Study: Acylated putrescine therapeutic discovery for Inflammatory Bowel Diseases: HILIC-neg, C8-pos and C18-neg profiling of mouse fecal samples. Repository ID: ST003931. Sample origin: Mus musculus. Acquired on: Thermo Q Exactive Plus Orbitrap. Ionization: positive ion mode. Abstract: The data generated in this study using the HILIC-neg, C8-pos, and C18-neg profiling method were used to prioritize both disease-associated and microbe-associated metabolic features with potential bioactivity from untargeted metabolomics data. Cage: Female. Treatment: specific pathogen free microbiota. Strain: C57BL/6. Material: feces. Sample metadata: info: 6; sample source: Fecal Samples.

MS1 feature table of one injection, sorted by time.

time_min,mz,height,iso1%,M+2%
3.67,923.460,3.2e5,-,-
3.67,551.275,1.5e6,60,-
3.67,394.226,6.6e5,-,-
3.67,887.388,6.6e5,49,-
3.67,441.720,5.9e5,-,-
3.67,763.392,5.1e5,82,-
3.67,838.407,4.4e5,42,-
3.67,732.355,4.1e5,78,-
3.67,383.243,4.1e5,-,-
3.67,514.939,3.9e5,53,-
3.67,324.244,3.8e5,-,-
3.67,829.430,3.7e5,98,-
3.67,558.963,3.3e5,-,-
3.68,427.267,6.1e5,-,-
3.68,544.290,4.5e5,72,-
3.68,529.612,4.4e5,80,-
3.68,785.404,5.6e5,72,-
3.68,570.302,5.5e5,-,-
3.68,326.232,5.3e5,-,-
3.68,249.185,4.8e5,-,-
3.69,252.997,6.1e5,-,-
3.69,807.418,5.0e5,86,-
3.69,650.338,4.0e5,-,-
3.69,676.448,3.8e5,32,-
3.69,251.000,9.4e5,-,-
3.69,348.274,3.9e5,-,-
3.70,298.199,1.1e6,15,-
3.70,542.606,3.5e5,-,-
3.70,560.299,3.3e5,-,-
3.70,386.254,1.2e6,23,-
3.70,805.401,7.9e5,86,-
3.70,571.957,3.6e5,-,-
3.70,711.349,3.5e5,57,-
3.70,689.336,3.5e5,61,-
3.70,255.159,3.3e5,-,-
3.70,555.318,3.3e5,-,-
3.70,359.196,3.3e5,-,-
3.71,542.945,1.3e6,86,-
3.71,595.632,6.9e5,98,-
3.71,513.595,5.4e5,59,-
3.71,761.375,1.6e6,72,-
3.71,522.595,7.2e5,-,-
3.71,558.625,4.8e5,-,-
3.71,566.281,3.4e5,83,-
3.72,827.415,9.1e5,90,-
3.72,572.295,7.0e5,86,-
3.72,519.314,6.7e5,27,-
3.72,551.945,3.6e5,-,-
3.72,590.286,7.6e5,63,-
3.72,616.658,6.3e5,-,-
3.72,382.258,3.5e5,-,-
3.73,377.280,1.0e6,23,-
3.73,586.973,7.3e5,76,-
3.73,601.645,6.1e5,103,-
3.73,630.997,4.9e5,84,-
3.73,522.929,4.7e5,-,-
3.73,542.285,4.6e5,-,-
3.73,311.221,5.5e5,-,-
3.73,645.674,4.0e5,90,-
3.73,383.267,3.9e5,-,-
3.73,621.639,3.8e5,98,-
3.73,417.273,6.7e5,-,-
3.73,615.801,6.0e5,-,-
3.74,597.328,1.7e6,37,-
3.74,395.290,1.6e6,24,-
3.74,280.188,1.3e6,16,-
3.74,659.324,1.2e6,75,-
3.74,242.175,5.2e5,-,-
3.74,638.316,4.2e5,-,-
3.74,401.277,1.3e6,21,-
3.74,553.338,1.0e6,44,-
3.74,615.648,9.4e5,-,-
3.74,619.310,7.5e5,51,-
3.74,573.292,4.0e5,-,-
3.74,682.341,3.7e5,81,-
3.74,652.989,3.4e5,-,-
3.74,585.327,3.3e5,-,-
3.75,488.275,1.7e6,30,-
3.75,428.301,8.4e5,21,-
3.75,667.665,7.4e5,120,-
3.75,339.178,5.3e5,-,-
3.75,869.424,5.3e5,54,-
3.75,614.978,1.5e6,26,-
3.75,602.411,1.2e6,34,-
3.75,240.196,8.8e5,-,-
3.76,355.246,1.7e6,17,-
3.76,570.952,1.5e6,87,-
3.76,891.438,1.2e6,87,-
3.76,585.628,1.2e6,102,-
3.76,1098.533,9.8e5,69,-
3.76,613.300,7.1e5,49,-
3.76,674.014,5.6e5,-,-
3.76,847.412,5.2e5,66,-
3.76,359.182,4.1e5,-,-
3.76,399.322,4.0e5,-,-
3.76,491.312,4.0e5,-,-
3.76,536.270,3.8e5,64,-
3.76,303.169,3.8e5,-,-
3.76,717.706,3.8e5,91,-
3.76,935.462,3.8e5,94,-
